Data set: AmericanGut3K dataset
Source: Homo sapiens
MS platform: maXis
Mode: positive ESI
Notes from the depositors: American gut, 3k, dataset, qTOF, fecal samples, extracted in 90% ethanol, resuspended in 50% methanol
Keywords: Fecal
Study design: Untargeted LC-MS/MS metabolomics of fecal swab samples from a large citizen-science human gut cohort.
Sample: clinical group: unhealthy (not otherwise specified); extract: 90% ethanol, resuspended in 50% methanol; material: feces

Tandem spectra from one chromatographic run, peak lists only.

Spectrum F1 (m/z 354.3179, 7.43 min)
75.027;5%|77.002;5%|93.036;5%|95.087;6%|98.917;4%
107.054;5%|109.099;5%|117.037;6%|117.071;13%|127.095;4%
128.146;5%|131.087;12%|135.083;8%|139.078;4%|155.122;4%
161.101;5%|181.134;6%|223.169;4%|313.292;28%|314.298;8%
330.761;4%|331.306;100%|332.305;14%|336.376;4%|349.318;9%
352.186;6%|352.268;6%|354.318;74%

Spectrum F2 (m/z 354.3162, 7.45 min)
89.042;5%|95.019;5%|99.062;11%|107.052;8%|117.068;5%
131.083;12%|214.867;5%|223.084;6%|232.864;7%|245.189;6%
251.266;6%|253.225;7%|267.246;5%|295.284;9%|313.296;22%
319.301;7%|321.326;9%|329.280;4%|330.313;6%|331.301;100%
332.306;21%|337.213;7%|349.314;23%|350.317;5%|354.320;49%

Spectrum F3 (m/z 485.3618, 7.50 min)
102.066;4%|111.114;3%|117.089;4%|147.110;4%|157.122;3%
161.135;5%|232.963;3%|256.212;3%|264.267;17%|265.279;5%
282.276;5%|344.243;3%|349.343;3%|365.750;3%|369.794;3%
457.159;4%|458.782;4%|464.446;3%|464.959;3%|465.448;3%
472.245;5%|482.361;4%|482.405;14%|483.175;4%|483.355;12%
483.394;10%|483.475;6%|485.357;100%

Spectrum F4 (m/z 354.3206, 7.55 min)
75.027;25%|77.006;17%|85.046;7%|103.058;7%|107.054;8%
117.073;18%|121.066;8%|127.093;10%|132.087;7%|145.102;8%
147.078;7%|149.091;6%|167.182;6%|197.190;8%|221.086;7%
269.155;7%|271.246;7%|286.260;7%|311.181;7%|313.294;7%
314.295;8%|331.303;100%|332.308;23%|338.342;8%|349.312;18%
351.314;11%|352.257;7%|354.317;60%

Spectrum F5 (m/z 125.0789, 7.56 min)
124.039;2%|124.087;100%|125.070;15%|125.087;18%

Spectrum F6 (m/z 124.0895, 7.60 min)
123.090;12%|124.039;5%|124.087;100%

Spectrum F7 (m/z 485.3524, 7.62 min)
90.975;6%|101.071;6%|109.104;6%|110.073;7%|172.073;7%
191.104;7%|204.135;4%|205.057;7%|205.199;6%|264.267;24%
265.277;7%|267.291;7%|291.237;8%|367.256;5%|373.127;7%
404.736;7%|418.447;5%|448.462;5%|464.446;10%|465.325;6%
469.332;6%|482.263;6%|482.382;10%|482.458;10%|483.073;9%
483.272;6%|483.398;13%|485.357;100%

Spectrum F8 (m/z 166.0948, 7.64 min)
84.045;9%|124.086;66%|125.063;11%|125.089;8%|148.084;6%
166.098;100%

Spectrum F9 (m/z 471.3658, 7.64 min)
81.069;6%|89.055;5%|143.089;7%|159.156;7%|184.958;5%
187.037;7%|194.936;5%|204.146;6%|214.110;14%|256.948;6%
264.099;7%|270.280;6%|282.823;10%|339.235;9%|401.183;6%
424.781;5%|468.377;5%|468.406;6%|469.205;6%|469.310;12%
471.365;100%

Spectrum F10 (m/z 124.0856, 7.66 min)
83.058;7%|87.889;3%|107.059;2%|124.087;100%

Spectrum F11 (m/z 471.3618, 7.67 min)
84.081;10%|153.005;3%|169.031;4%|202.223;4%|241.153;4%
249.192;5%|300.290;5%|315.801;4%|333.004;4%|471.361;100%

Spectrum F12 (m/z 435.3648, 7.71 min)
80.973;6%|98.984;100%|100.985;4%|133.097;4%|136.120;7%
163.960;4%|180.097;5%|180.980;5%|197.969;5%|205.196;4%
239.237;6%|267.176;13%|283.087;6%|307.166;5%|383.294;8%
418.250;4%

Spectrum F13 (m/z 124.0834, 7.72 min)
81.069;3%|124.086;100%

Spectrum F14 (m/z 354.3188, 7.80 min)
75.025;19%|78.003;6%|89.042;18%|93.037;13%|95.009;10%
97.104;11%|100.062;7%|107.052;8%|109.098;8%|111.059;6%
113.080;12%|117.075;7%|127.058;11%|131.086;6%|135.083;20%
147.081;15%|154.164;8%|249.227;8%|295.280;6%|301.258;9%
306.158;7%|313.288;18%|314.302;6%|315.260;8%|331.302;100%
332.306;11%|332.738;10%|349.317;10%

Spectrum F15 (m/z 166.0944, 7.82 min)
82.026;4%|83.057;5%|84.044;4%|97.066;7%|107.051;4%
124.087;70%|124.892;5%|125.080;4%|148.091;5%|166.097;100%

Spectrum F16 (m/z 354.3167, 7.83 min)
75.024;6%|77.003;5%|78.005;7%|81.016;6%|93.036;7%
95.012;16%|101.036;6%|111.115;7%|113.077;9%|118.071;7%
131.091;6%|145.106;5%|147.166;6%|151.095;6%|217.856;7%
253.287;6%|255.919;6%|265.239;11%|272.248;6%|313.217;7%
313.288;26%|314.298;10%|331.258;7%|331.303;100%|332.301;9%
349.318;17%|352.307;10%|354.320;50%

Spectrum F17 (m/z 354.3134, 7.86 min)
75.026;12%|95.015;15%|99.061;6%|109.054;7%|119.066;7%
123.117;15%|131.090;7%|133.069;6%|145.100;5%|147.085;21%
148.090;14%|149.101;9%|159.115;7%|168.186;7%|221.154;7%
230.135;8%|275.165;7%|295.272;9%|310.314;18%|313.294;12%
314.300;12%|321.310;5%|330.797;6%|331.304;100%|333.298;6%
337.239;7%|349.312;12%|354.315;40%

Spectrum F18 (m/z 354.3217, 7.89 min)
75.025;17%|77.005;32%|89.038;5%|93.038;7%|99.061;11%
101.028;5%|113.077;15%|117.074;25%|121.072;7%|127.094;7%
131.086;11%|137.131;6%|145.106;12%|155.181;6%|198.089;6%
246.186;5%|289.259;5%|294.715;6%|295.273;6%|313.294;15%
315.283;7%|331.303;100%|332.305;14%|333.303;8%|349.325;12%
352.162;5%|352.359;5%|354.319;57%

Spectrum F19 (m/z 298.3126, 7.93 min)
84.079;11%|147.049;11%|187.184;12%|217.112;9%|256.262;40%
257.258;10%|283.176;6%|296.291;13%|298.312;100%

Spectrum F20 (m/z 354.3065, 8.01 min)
77.002;10%|79.021;9%|89.045;10%|93.036;6%|95.015;12%
99.062;6%|107.049;9%|121.070;7%|123.120;6%|131.086;22%
135.084;7%|139.874;11%|159.119;8%|251.279;9%|295.292;6%
308.892;8%|310.279;6%|313.248;9%|313.294;30%|331.301;100%
331.827;7%|332.308;9%|332.757;6%|349.314;11%|350.317;6%

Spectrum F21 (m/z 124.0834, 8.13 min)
83.044;1%|83.059;1%|124.087;100%

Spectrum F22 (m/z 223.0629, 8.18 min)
135.114;14%|140.955;8%|155.980;17%|159.946;31%|164.083;10%
165.056;13%|177.948;11%|181.923;11%|190.996;10%|200.938;10%
200.983;11%|207.033;17%|209.014;27%|209.971;11%|210.020;12%
210.992;13%|223.063;100%

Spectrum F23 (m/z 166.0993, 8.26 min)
82.065;5%|120.085;6%|124.087;74%|125.080;5%|166.097;100%

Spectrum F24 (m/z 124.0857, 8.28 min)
83.059;5%|87.970;2%|96.081;1%|124.087;100%

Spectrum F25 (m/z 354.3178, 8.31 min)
75.028;4%|77.004;9%|79.021;6%|82.070;5%|89.041;5%
99.062;4%|103.075;5%|107.053;5%|111.116;5%|117.072;6%
121.065;4%|131.090;4%|148.084;5%|156.136;4%|157.103;4%
168.115;5%|191.155;5%|248.017;5%|271.245;4%|313.294;36%
314.296;10%|315.286;7%|331.303;100%|332.305;12%|333.302;12%
349.313;11%|352.363;10%|354.322;65%

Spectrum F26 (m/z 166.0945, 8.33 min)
83.059;7%|84.044;12%|113.008;8%|124.089;80%|133.025;5%
148.091;5%|149.023;7%|166.098;100%

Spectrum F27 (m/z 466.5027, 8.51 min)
85.100;56%|89.061;58%|98.982;67%|101.053;58%|106.070;58%
196.955;46%|214.257;50%|220.075;54%|226.132;35%|227.199;33%
228.230;100%|231.217;50%|242.250;42%|277.139;44%|316.159;44%
333.319;69%|336.866;40%|345.188;60%|417.452;44%|450.399;77%
464.383;46%|464.706;58%

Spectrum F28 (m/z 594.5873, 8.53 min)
81.096;3%|99.081;4%|115.087;4%|117.094;7%|154.082;3%
168.055;4%|184.075;3%|195.171;3%|235.201;4%|260.327;4%
266.283;7%|267.305;4%|273.264;4%|278.978;4%|284.293;26%
285.298;7%|309.327;10%|310.310;100%|311.312;14%|312.319;4%
327.335;21%|328.328;4%|335.316;4%|576.436;3%|576.572;37%
577.583;6%|578.533;4%|594.593;56%

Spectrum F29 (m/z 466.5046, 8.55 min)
83.085;42%|124.120;49%|149.133;58%|154.021;71%|171.104;56%
217.165;100%|227.199;51%|228.239;82%|242.246;67%|244.162;56%
268.271;71%|270.282;62%|271.281;44%|290.005;44%|291.806;53%
319.338;40%|323.283;47%|388.868;47%|391.244;98%|422.360;51%
428.373;56%|438.312;58%|445.414;42%|464.433;49%

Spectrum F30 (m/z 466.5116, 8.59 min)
95.084;25%|101.061;42%|127.032;30%|133.085;55%|164.029;38%
165.089;23%|202.208;30%|208.992;30%|228.039;23%|228.237;66%
242.251;100%|264.267;26%|267.139;37%|302.062;30%|464.325;25%

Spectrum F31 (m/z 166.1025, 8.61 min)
83.062;9%|84.042;9%|124.087;100%|125.070;10%|142.964;8%

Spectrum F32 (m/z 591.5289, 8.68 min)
86.060;11%|97.099;12%|109.102;17%|117.093;20%|125.129;11%
139.147;14%|167.144;15%|173.154;13%|175.131;11%|184.080;11%
265.256;17%|273.255;14%|283.265;16%|291.214;16%|291.277;41%
309.281;24%|309.333;20%|310.314;100%|311.204;10%|311.306;17%
327.337;37%|420.002;11%|570.566;14%|576.564;18%|588.518;10%
588.574;16%|589.388;27%|589.553;13%

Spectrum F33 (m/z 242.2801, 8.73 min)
85.099;14%|86.103;3%|99.115;8%|242.284;100%

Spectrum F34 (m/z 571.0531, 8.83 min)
81.030;16%|99.072;10%|117.093;16%|119.085;10%|127.149;8%
149.043;9%|186.127;12%|217.100;10%|233.175;9%|266.958;13%
267.175;12%|291.261;8%|301.977;8%|367.392;11%|371.242;10%
372.173;9%|400.477;8%|427.979;11%|521.970;8%|553.497;8%
555.519;11%|564.852;10%|568.398;15%|568.534;10%|569.230;8%
569.329;16%|569.529;14%|571.055;100%

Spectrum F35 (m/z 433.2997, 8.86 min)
95.085;4%|98.984;100%|116.996;11%|164.982;3%|167.071;4%
167.187;4%|177.075;4%|179.003;5%|180.008;6%|181.977;3%
184.000;6%|186.867;3%|194.995;6%|197.011;6%|198.990;5%
212.984;4%|213.005;4%|214.999;5%|221.116;3%|231.000;5%
231.021;3%|236.059;4%|265.081;4%|281.111;5%|284.086;4%
417.200;4%|431.349;10%|433.300;15%

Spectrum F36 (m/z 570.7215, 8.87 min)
81.031;7%|87.045;9%|99.087;13%|101.063;9%|103.076;7%
186.121;23%|195.010;8%|215.140;9%|240.262;9%|244.164;13%
245.822;7%|253.168;9%|277.195;7%|284.310;8%|331.212;7%
347.264;8%|367.363;10%|390.242;9%|401.162;8%|429.287;17%
482.139;7%|485.316;9%|538.504;10%|549.533;15%|551.521;10%
567.411;9%|568.567;51%|570.720;100%

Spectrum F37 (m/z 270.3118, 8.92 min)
83.091;6%|121.100;8%|125.130;6%|149.071;6%|190.104;6%
228.257;7%|249.244;4%|251.199;5%|270.316;100%

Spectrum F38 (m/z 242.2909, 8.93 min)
77.004;22%|85.101;100%|121.030;18%|127.146;16%|181.178;15%
188.113;14%|211.123;17%

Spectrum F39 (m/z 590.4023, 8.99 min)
81.031;10%|87.044;18%|117.088;14%|139.150;10%|146.101;15%
169.196;12%|175.133;12%|208.143;18%|216.148;14%|244.165;12%
309.290;16%|309.325;11%|310.312;31%|341.241;14%|362.780;12%
375.204;10%|457.982;12%|458.290;16%|553.870;13%|573.501;14%
575.005;16%|585.096;10%|587.543;23%|587.587;24%|588.397;13%
588.540;26%|588.888;15%|590.395;100%

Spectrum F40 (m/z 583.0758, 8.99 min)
85.103;79%|87.042;55%|117.092;82%|139.074;42%|165.088;47%
175.134;56%|235.244;47%|244.167;40%|246.004;45%|267.176;48%
279.005;55%|280.270;49%|282.282;48%|284.297;82%|298.312;100%
314.216;51%|323.314;47%|331.227;66%|382.344;95%|383.354;62%
402.813;47%|455.982;62%|535.533;82%|558.027;51%|565.578;48%
579.561;43%|581.276;47%|581.520;66%

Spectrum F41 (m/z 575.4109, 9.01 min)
77.057;8%|99.082;16%|117.090;100%|124.088;13%|135.100;10%
166.127;8%|168.044;10%|175.141;9%|186.123;41%|190.908;15%
193.139;10%|204.156;12%|215.153;9%|221.156;22%|233.178;24%
246.827;8%|255.159;9%|281.142;10%|402.734;9%|429.272;14%
433.867;9%|486.668;9%|507.836;9%|510.051;12%|572.040;14%
573.370;18%|573.416;10%|575.411;46%

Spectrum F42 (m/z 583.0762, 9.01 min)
117.088;100%|175.131;31%|185.882;21%|186.126;69%|223.068;21%
233.172;21%|244.165;29%|273.158;24%|273.196;33%|280.266;44%
280.299;72%|282.281;44%|286.860;28%|297.284;22%|298.322;21%
298.718;23%|313.198;27%|382.346;56%|400.272;27%|468.334;33%
487.515;27%|535.516;31%|536.522;30%|555.367;24%|559.022;22%
564.564;34%|567.809;23%|581.518;29%

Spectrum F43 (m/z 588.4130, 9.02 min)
97.064;43%|103.073;71%|115.073;100%|139.112;52%|146.108;42%
147.055;52%|154.059;58%|157.119;46%|186.005;45%|186.198;49%
208.916;40%|217.141;45%|228.811;46%|245.923;48%|267.004;51%
267.937;49%|304.151;43%|311.206;38%|351.222;49%|363.052;54%
389.252;82%|391.967;49%|393.972;63%|557.972;48%|558.029;51%
586.081;74%

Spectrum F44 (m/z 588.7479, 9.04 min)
80.946;17%|117.089;32%|121.099;18%|137.095;32%|175.134;31%
186.124;17%|200.159;19%|207.096;17%|215.144;31%|267.176;69%
282.276;35%|287.986;17%|309.276;19%|310.313;50%|322.244;17%
367.331;17%|383.261;25%|467.303;19%|496.842;21%|504.322;17%
558.028;27%|559.021;20%|561.971;23%|573.531;28%|586.047;100%
586.567;19%

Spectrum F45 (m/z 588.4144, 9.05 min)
97.099;100%|117.090;100%|121.098;54%|156.108;68%|170.051;60%
175.128;84%|195.142;58%|199.127;64%|220.220;68%|233.152;64%
247.827;68%|267.192;76%|269.927;60%|271.150;100%|273.186;66%
281.137;54%|302.218;98%|309.288;70%|309.926;86%|310.302;74%
313.193;88%|360.249;64%|383.275;70%|558.016;78%|561.370;62%
565.507;58%|582.742;78%|586.559;78%

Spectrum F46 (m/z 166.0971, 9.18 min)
83.062;5%|108.998;3%|122.068;6%|123.058;3%|124.089;67%
125.080;7%|148.088;6%|149.089;4%|150.064;3%|166.099;100%

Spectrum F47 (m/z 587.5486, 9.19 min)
82.944;2%|83.084;2%|109.107;2%|117.091;10%|138.110;2%
146.113;4%|175.134;14%|193.047;2%|233.179;2%|239.132;2%
276.198;2%|291.267;2%|305.247;2%|305.865;2%|345.236;2%
350.211;2%|385.309;3%|420.912;2%|462.793;2%|546.023;2%
558.026;4%|584.395;2%|584.519;2%|584.710;2%|585.507;4%
585.565;3%|586.038;6%|587.549;100%

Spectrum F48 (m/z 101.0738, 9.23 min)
100.075;21%|100.113;5%|101.070;100%

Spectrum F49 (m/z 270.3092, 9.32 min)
147.002;87%|160.115;59%|168.150;54%|213.109;74%|230.138;77%
231.136;100%|235.207;56%

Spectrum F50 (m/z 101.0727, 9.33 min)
100.075;11%|100.111;4%|101.071;100%

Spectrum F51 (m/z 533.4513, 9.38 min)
87.044;6%|149.135;8%|158.064;5%|158.959;5%|198.910;11%
208.033;9%|210.183;9%|237.048;8%|255.231;6%|270.277;7%
277.263;7%|282.281;26%|284.087;8%|299.298;6%|310.304;6%
317.921;9%|331.081;6%|341.116;8%|366.255;6%|371.228;6%
415.276;8%|496.829;7%|500.406;6%|507.836;11%|511.971;7%
531.388;100%|531.500;12%|533.458;33%
